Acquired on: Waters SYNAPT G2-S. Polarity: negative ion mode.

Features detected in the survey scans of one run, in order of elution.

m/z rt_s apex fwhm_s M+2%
104.965 955 2.6e2 23 -
174.010 955 2.5e2 35 -
692.493 955 2.4e2 26 -
383.135 955 2.2e2 23 -
209.160 959 2.9e2 49 -
519.342 959 2.8e2 17 -
165.039 959 2.5e2 99 -
411.335 959 2.4e2 35 -
653.457 963 2.7e2 40 -
290.139 966 2.9e2 26 -
288.073 966 2.9e2 21 -
797.534 966 2.7e2 52 -
241.110 966 2.1e2 29 -
171.111 969 2.8e2 55 -
327.213 969 2.8e2 46 -
263.132 969 2.6e2 52 -
429.269 969 2.1e2 32 -
411.308 972 2.9e2 35 -
950.759 972 2.8e2 41 -
196.069 972 2.7e2 93 -
281.138 972 2.4e2 18 -
257.043 975 2.8e2 18 -
299.147 975 2.7e2 67 -
485.256 975 2.5e2 23 -
232.918 978 1.9e2 24 -
271.191 981 2.6e2 26 -
275.166 981 2.5e2 61 -
209.088 981 2.4e2 29 -
640.412 981 2.4e2 61 -
228.165 984 2.9e2 99 -
519.344 984 2.6e2 58 -
154.914 984 2.5e2 29 -
168.038 984 2.5e2 55 -
223.102 984 2.3e2 43 -
351.175 984 2.3e2 43 -
181.010 988 2.8e2 23 -
296.949 988 2.7e2 46 -
571.316 988 2.5e2 29 -
267.123 988 2.4e2 17 -
299.198 988 2.1e2 23 -
